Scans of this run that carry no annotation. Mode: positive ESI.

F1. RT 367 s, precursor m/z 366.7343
98.063[10] 116.072[100] 117.083[6] 120.079[11] 121.049[5] 126.056[6] 167.120[15] 167.146[5] 169.135[21] 180.118[5] 183.152[27] 184.151[8] 188.019[6] 190.142[9] 194.160[8] 195.110[13] 196.984[6] 197.133[17] 211.147[32] 212.130[5] 224.761[5] 237.194[9] 265.191[6] 280.200[7] 292.863[6] 294.177[7] 301.149[6] 308.197[41] 309.204[6] 319.145[6] 319.181[5] 324.860[7] 335.116[6] 337.173[5] 347.700[5] 355.190[9].

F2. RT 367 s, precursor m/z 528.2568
102.056[22] 104.052[23] 116.075[16] 120.080[44] 130.051[33] 136.076[13] 148.061[100] 213.121[17] 214.142[14] 217.148[20] 231.098[32] 233.102[13] 244.132[13] 245.133[39] 249.106[55] 326.186[11] 381.212[12] 394.307[12] 420.222[11] 465.145[12] 476.239[16] 478.248[33] 481.749[16] 486.416[14] 489.402[11] 493.237[15] 495.118[11] 496.785[13] 497.837[12] 514.177[15] 515.790[17] 521.262[13] 521.923[13] 521.947[12] 522.236[14] 526.755[12].

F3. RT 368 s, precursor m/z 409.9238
102.054[35] 104.052[100] 120.080[19] 129.101[12] 130.051[23] 136.076[26] 137.075[10] 148.056[12] 213.123[14] 217.133[15] 219.154[13] 226.153[16] 229.064[11] 229.108[11] 245.132[13] 246.131[10] 249.113[27] 274.074[16] 275.098[11] 301.674[11] 303.181[14] 317.166[15] 317.667[11] 320.365[12] 332.891[10] 351.085[10] 362.080[12] 368.684[13] 369.190[23] 382.687[12] 383.178[11] 386.099[10] 389.208[12] 391.438[12] 401.243[25] 403.194[11].

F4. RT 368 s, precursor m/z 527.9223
102.059[25] 104.055[23] 130.054[13] 148.059[100] 203.113[20] 213.126[14] 229.161[13] 231.096[12] 244.126[12] 245.136[19] 246.142[14] 249.111[51] 250.130[13] 328.155[12] 328.687[17] 346.174[18] 350.693[14] 354.201[11] 376.164[13] 399.717[16] 417.901[11] 420.915[11] 441.358[11] 442.264[13] 451.499[14] 470.953[15] 475.208[11] 476.224[20] 480.235[12] 481.256[13] 484.836[12] 486.654[11] 490.598[15] 498.480[11] 520.272[11] 522.923[11].

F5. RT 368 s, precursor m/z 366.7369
98.058[9] 115.076[4] 116.070[100] 120.081[10] 126.057[5] 129.098[6] 130.051[4] 141.134[7] 167.111[12] 169.024[4] 169.137[10] 183.153[18] 190.141[8] 194.124[5] 197.135[18] 198.134[8] 211.145[32] 212.158[7] 214.996[4] 215.137[4] 225.198[4] 237.195[9] 277.009[4] 280.201[6] 284.112[5] 284.154[5] 294.182[22] 296.058[4] 302.039[4] 307.166[7] 308.199[37] 309.199[9] 317.133[6] 352.678[5].

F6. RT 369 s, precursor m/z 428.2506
102.056[21] 130.070[16] 136.077[27] 141.102[17] 166.080[15] 169.137[17] 185.117[26] 197.125[49] 199.111[18] 200.135[16] 203.122[33] 263.141[88] 264.140[24] 280.115[16] 297.220[17] 298.182[46] 299.183[21] 301.080[16] 311.125[20] 331.889[16] 337.194[16] 338.089[18] 344.992[23] 357.150[15] 360.192[50] 361.202[34] 365.758[17] 384.907[17] 387.960[18] 390.111[15] 395.251[31] 397.240[100] 398.245[36] 401.464[15] 408.234[15] 414.031[15].

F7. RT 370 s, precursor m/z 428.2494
110.066[15] 120.080[14] 169.132[24] 171.111[17] 176.955[13] 185.121[21] 197.127[50] 199.109[21] 199.154[21] 200.112[14] 203.130[32] 204.134[13] 217.123[17] 252.970[14] 263.140[79] 264.139[27] 265.162[19] 294.219[14] 296.195[34] 296.228[29] 298.175[82] 299.174[17] 323.176[14] 349.173[14] 352.223[16] 354.153[13] 360.218[35] 361.193[13] 361.832[16] 363.669[14] 369.005[15] 369.250[29] 369.314[16] 395.252[22] 396.242[27] 397.244[100].

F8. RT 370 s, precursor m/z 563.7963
116.069[10] 120.081[15] 147.074[6] 148.080[5] 183.158[12] 197.123[7] 211.150[16] 217.134[5] 226.115[9] 226.157[6] 227.105[6] 244.134[33] 245.110[15] 245.143[9] 246.129[8] 272.122[6] 285.194[5] 298.167[6] 313.190[6] 341.179[100] 342.176[31] 377.216[5] 386.183[6] 386.220[6] 393.712[7] 395.230[9] 396.223[6] 442.264[5] 450.245[5] 488.262[5] 497.344[6] 499.291[5] 508.304[6] 526.262[8] 526.307[9] 528.273[5].

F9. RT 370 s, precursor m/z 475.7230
116.068[38] 120.083[31] 130.046[19] 155.101[20] 169.134[22] 197.119[22] 199.140[30] 227.107[22] 231.101[48] 245.117[24] 293.189[21] 337.223[20] 339.164[19] 339.704[21] 340.162[35] 340.670[37] 345.154[19] 355.168[18] 362.673[40] 404.192[90] 404.685[27] 404.741[29] 405.204[31] 416.874[42] 417.691[18] 418.192[87] 418.256[32] 418.684[100] 418.735[19] 419.193[55] 427.196[45] 453.215[18] 462.747[21] 466.716[21] 467.200[44] 475.727[66].

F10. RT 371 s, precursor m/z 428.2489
98.062[10] 120.074[13] 169.134[18] 171.113[15] 185.117[26] 197.124[32] 199.107[56] 203.128[18] 263.138[100] 264.145[26] 270.182[13] 272.185[12] 280.163[15] 296.194[43] 298.171[60] 299.181[26] 301.146[14] 307.312[9] 326.772[13] 336.205[10] 352.242[16] 354.684[11] 360.190[29] 360.209[34] 361.211[13] 366.071[10] 369.250[25] 370.250[21] 378.175[10] 379.227[13] 395.256[22] 396.314[12] 397.244[90] 398.242[24] 399.312[10] 425.711[9].

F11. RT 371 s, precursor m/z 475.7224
115.960[44] 116.074[29] 120.080[31] 131.933[22] 147.075[17] 171.153[37] 173.091[27] 183.154[25] 229.149[18] 231.100[40] 245.136[24] 264.881[18] 306.144[19] 340.156[42] 353.046[22] 362.683[30] 365.265[26] 370.443[19] 377.138[18] 382.932[21] 395.145[24] 395.209[22] 403.190[26] 403.700[26] 404.196[100] 404.698[27] 405.195[22] 418.195[86] 419.196[46] 426.194[28] 427.191[26] 431.376[23] 435.149[18] 445.242[19] 468.273[23] 475.726[50].

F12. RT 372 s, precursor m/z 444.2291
116.070[100] 117.073[11] 133.974[7] 136.073[14] 171.163[9] 183.151[8] 211.148[15] 223.068[11] 233.064[7] 233.127[10] 244.129[12] 252.134[7] 261.120[12] 262.185[8] 273.112[8] 318.140[10] 328.043[10] 330.795[10] 334.097[8] 335.127[8] 337.223[15] 341.024[15] 343.856[7] 348.875[7] 350.657[12] 351.328[7] 359.026[13] 365.168[8] 366.097[7] 387.212[8] 397.086[7] 408.187[9] 413.156[7] 415.186[9] 417.192[7] 428.094[7].

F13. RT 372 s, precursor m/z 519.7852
102.056[6] 116.069[100] 117.078[5] 149.039[6] 155.096[6] 212.151[5] 217.127[6] 223.073[6] 229.149[5] 251.143[5] 273.143[5] 279.127[5] 281.122[6] 299.048[8] 300.062[7] 305.699[5] 337.223[8] 338.265[5] 343.679[7] 362.188[5] 365.212[13] 366.195[6] 386.841[6] 388.725[5] 397.213[6] 405.721[5] 423.933[7] 428.050[5] 431.729[5] 446.205[6] 450.370[6] 484.290[6] 485.220[6] 498.171[6] 512.284[15] 512.333[9].

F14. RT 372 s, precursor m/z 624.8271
116.070[100] 120.078[9] 183.146[12] 187.106[7] 187.142[6] 189.095[9] 211.144[19] 212.095[9] 213.121[9] 215.143[8] 217.081[28] 217.134[6] 218.096[9] 229.157[10] 245.137[11] 251.158[7] 316.147[16] 326.208[8] 347.176[6] 385.756[7] 400.714[7] 445.213[7] 446.178[6] 461.726[7] 473.231[6] 506.265[7] 510.254[7] 510.758[8] 511.272[15] 528.777[6] 544.282[8] 554.826[8] 565.862[6] 574.649[7] 622.047[24] 622.108[7].

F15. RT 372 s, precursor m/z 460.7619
116.071[100] 120.083[15] 126.055[9] 126.078[8] 155.075[7] 160.966[8] 171.146[24] 183.165[8] 195.116[13] 197.127[14] 199.143[12] 219.118[9] 223.069[22] 226.111[8] 256.266[10] 297.158[8] 333.831[8] 337.231[21] 337.282[8] 341.965[8] 348.886[8] 351.816[7] 357.203[9] 358.136[9] 360.686[8] 360.744[8] 361.886[7] 373.460[10] 391.680[12] 394.332[12] 396.811[7] 407.197[14] 409.333[10] 413.016[8] 441.200[9] 442.139[9].

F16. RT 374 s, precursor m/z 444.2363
116.070[100] 117.071[9] 120.081[11] 129.103[6] 147.067[7] 149.040[10] 155.079[12] 159.086[10] 183.151[14] 185.114[7] 203.132[11] 223.103[5] 233.127[10] 237.128[6] 241.168[6] 245.118[8] 252.129[9] 333.138[6] 335.373[6] 337.207[9] 337.238[6] 341.031[13] 342.020[6] 357.383[5] 359.027[19] 360.411[5] 365.221[8] 366.241[7] 371.215[5] 371.693[6] 378.380[6] 396.250[6] 399.209[14] 400.238[8] 408.203[7] 424.209[8].

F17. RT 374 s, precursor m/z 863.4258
101.071[19] 120.083[20] 141.103[19] 169.102[47] 199.107[13] 223.102[14] 226.119[20] 227.105[100] 245.122[20] 247.148[14] 298.152[17] 316.164[42] 322.188[25] 326.180[84] 327.176[45] 327.229[13] 341.185[20] 374.181[36] 397.209[22] 413.214[29] 446.257[15] 457.250[15] 471.221[20] 473.262[29] 474.242[13] 505.284[33] 542.271[33] 544.278[21] 548.269[80] 549.266[40] 613.349[17] 614.336[14] 641.327[57] 641.397[17] 680.377[16] 813.735[13].

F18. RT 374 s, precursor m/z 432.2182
101.076[7] 103.051[6] 116.068[28] 120.082[100] 121.089[9] 133.971[7] 136.074[15] 160.142[8] 166.086[11] 169.092[7] 199.109[8] 213.119[10] 221.086[14] 223.101[14] 223.121[8] 227.098[13] 245.118[8] 267.239[7] 298.167[6] 298.196[9] 308.159[9] 309.143[7] 314.147[7] 316.161[7] 326.178[16] 327.173[9] 328.201[10] 342.179[9] 350.106[7] 364.183[7] 366.090[7] 384.297[7] 397.206[8] 413.221[9] 423.759[10] 426.188[7].

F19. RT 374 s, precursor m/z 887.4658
104.055[8] 136.072[8] 155.082[14] 183.147[14] 199.113[13] 211.143[23] 217.079[13] 233.123[11] 244.132[13] 245.111[9] 261.126[12] 268.160[8] 309.181[8] 326.216[8] 337.230[31] 341.200[11] 365.220[43] 428.218[8] 473.255[10] 480.279[100] 480.362[16] 481.278[16] 482.288[11] 484.301[16] 493.223[10] 494.269[8] 505.299[10] 512.292[19] 526.271[10] 562.247[11] 627.362[14] 727.172[10] 744.409[18] 772.399[23] 774.523[8] 887.466[34].

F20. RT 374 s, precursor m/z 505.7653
120.081[28] 127.093[17] 134.041[12] 155.081[49] 159.090[100] 160.096[12] 217.130[10] 229.113[10] 240.172[26] 245.123[16] 256.146[32] 257.146[13] 268.162[36] 269.163[20] 284.138[44] 303.096[10] 320.129[20] 327.223[13] 339.232[27] 340.251[11] 365.184[13] 367.230[30] 368.248[9] 370.210[10] 396.747[11] 397.840[10] 417.184[70] 417.236[11] 425.248[15] 425.283[10] 453.343[11] 480.313[19] 480.386[13] 481.266[12] 489.215[10] 492.232[11].

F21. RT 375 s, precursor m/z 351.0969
98.060[2] 103.059[2] 121.094[2] 162.971[2] 168.995[2] 232.045[2] 264.117[3] 267.075[2] 268.084[2] 278.085[2] 282.098[2] 283.116[3] 290.814[2] 294.072[3] 294.098[3] 295.073[10] 296.065[4] 296.102[2] 305.055[2] 305.098[3] 306.078[2] 306.099[3] 308.100[3] 309.087[7] 309.131[3] 310.088[5] 321.078[2] 322.067[4] 322.272[2] 323.069[52] 324.072[10] 325.081[3] 333.080[7] 334.087[2] 349.200[2] 351.102[100].

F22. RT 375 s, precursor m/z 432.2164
102.053[5] 116.074[3] 116.101[3] 120.081[100] 121.082[10] 141.101[8] 169.100[4] 175.086[3] 185.150[3] 195.159[3] 197.139[2] 217.140[4] 223.106[12] 223.144[6] 224.109[6] 225.134[3] 227.104[12] 245.124[8] 268.176[3] 293.865[2] 294.177[3] 298.158[7] 300.147[3] 304.899[3] 313.866[3] 316.166[6] 326.176[6] 327.177[7] 342.169[3] 346.988[3] 355.754[3] 362.925[3] 370.204[5] 381.201[3] 397.208[8] 413.206[3].

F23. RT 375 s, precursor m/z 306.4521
103.062[13] 110.085[11] 114.099[9] 120.081[100] 121.081[14] 127.055[8] 129.136[8] 141.106[12] 141.957[36] 158.097[9] 161.132[9] 162.089[19] 195.990[11] 197.128[9] 208.903[10] 215.764[10] 217.141[15] 219.029[10] 222.854[8] 223.102[9] 224.026[9] 243.183[8] 250.938[9] 251.150[11] 253.045[9] 258.883[8] 260.023[13] 261.074[9] 272.791[12] 275.090[8] 279.134[9] 291.896[9] 293.126[9] 294.219[12] 298.054[9] 300.879[11].

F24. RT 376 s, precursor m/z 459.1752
115.956[5] 116.071[31] 120.042[5] 120.080[100] 122.080[6] 129.106[5] 133.971[5] 136.072[5] 181.103[5] 197.132[6] 201.123[5] 223.065[5] 223.105[10] 243.008[5] 252.143[5] 271.173[5] 299.187[5] 300.788[5] 305.845[5] 308.207[7] 338.177[5] 361.289[5] 365.857[8] 366.102[5] 373.967[5] 382.174[6] 389.675[5] 395.692[6] 397.463[5] 397.999[5] 399.330[5] 401.456[5] 421.156[5] 424.689[6] 426.089[5] 434.795[6].

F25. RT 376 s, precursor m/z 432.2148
102.054[4] 103.061[3] 116.073[8] 120.081[100] 121.084[8] 133.983[3] 141.103[8] 169.096[10] 187.109[3] 200.110[4] 217.131[2] 223.108[17] 227.100[16] 228.123[3] 245.123[8] 245.156[3] 286.141[2] 296.202[3] 298.146[6] 298.182[5] 298.921[3] 316.160[10] 324.229[3] 326.174[13] 341.986[3] 352.186[3] 367.658[3] 370.194[3] 374.165[7] 379.197[2] 382.807[3] 385.227[4] 397.211[12] 413.222[2] 415.284[3] 415.327[4].

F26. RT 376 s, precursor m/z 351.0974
149.128[2] 167.076[2] 183.147[3] 191.928[2] 195.108[2] 202.903[2] 203.158[2] 204.004[2] 211.042[2] 213.075[2] 254.082[3] 267.940[2] 268.166[2] 281.088[2] 282.096[2] 284.076[2] 285.056[2] 294.079[2] 295.085[3] 295.105[2] 296.051[2] 296.074[3] 298.064[3] 298.089[3] 305.068[2] 305.100[2] 308.055[2] 309.078[5] 310.086[2] 322.065[7] 323.065[38] 324.064[8] 325.082[4] 333.091[5] 335.061[2] 351.097[100].

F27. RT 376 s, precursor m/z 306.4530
103.051[8] 109.102[7] 110.067[6] 118.099[6] 120.081[100] 129.933[7] 141.961[6] 158.095[7] 159.968[7] 162.090[38] 169.099[9] 173.093[6] 187.029[6] 190.085[9] 202.867[6] 213.918[6] 224.012[7] 235.082[9] 245.141[6] 254.869[6] 266.134[7] 267.223[8] 272.870[7] 285.094[12] 299.090[6] 300.117[6] 301.050[10].

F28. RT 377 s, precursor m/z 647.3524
169.130[43] 197.132[34] 198.133[28] 211.143[22] 213.130[27] 231.113[38] 242.149[27] 244.126[31] 258.111[19] 310.214[20] 326.172[32] 367.233[24] 421.236[23] 427.258[34] 427.307[39] 428.246[23] 488.748[36] 493.242[32] 504.803[20] 513.758[21] 533.789[24] 541.298[34] 542.282[20] 549.286[43] 549.783[33] 568.825[22] 569.337[29] 576.855[24] 590.811[27] 591.323[20] 597.830[30] 605.535[27] 633.847[49] 634.348[20] 639.814[22] 647.360[100].

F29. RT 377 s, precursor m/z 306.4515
96.055[9] 97.975[9] 101.060[8] 106.057[8] 112.034[10] 112.088[8] 116.963[8] 118.087[31] 120.080[100] 128.137[8] 141.966[12] 159.963[15] 162.092[35] 168.840[8] 172.957[8] 190.096[13] 191.100[10] 194.999[10] 215.803[9] 217.125[11] 220.902[8] 223.900[8] 227.165[14] 241.042[12] 246.859[8] 254.126[8] 260.169[11] 264.078[8] 266.290[8] 272.890[10] 285.845[10] 291.192[8] 292.904[8] 300.124[9] 300.337[9] 304.188[12].

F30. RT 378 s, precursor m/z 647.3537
101.069[38] 136.075[18] 169.132[79] 185.163[21] 197.129[100] 198.131[17] 211.145[37] 231.097[32] 245.113[20] 254.155[21] 258.115[20] 308.199[16] 310.207[23] 326.166[30] 393.290[16] 415.233[19] 427.247[21] 464.236[22] 484.753[19] 488.736[18] 492.752[18] 498.190[17] 513.786[17] 527.759[20] 541.269[22] 541.779[16] 549.295[25] 576.794[20] 582.837[19] 583.341[33] 590.814[26] 593.827[16] 597.807[42] 598.333[18] 633.847[23] 647.353[83].

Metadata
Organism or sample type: Penicillium solitum
Instrument: compact
Study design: Wild type and laeA regulator mutant Penicillium solitum were grown on cheese curd agar and extracted with acetonitrile. The design compares the secondary metabolite profiles of the mutant with wild type, with an uninoculated agar control.
Preparation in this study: Cultures grown on Cheese Curd Agar, extracted with acetonitrile, analysed by LC-MS/MS on a Bruker compact instrument.
Run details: method: LC-MS/MS, Bruker compact; genotype: wild type; extract: acetonitrile; medium: Cheese Curd Agar
Study: 20200304 WT laeA P.solitum extracts
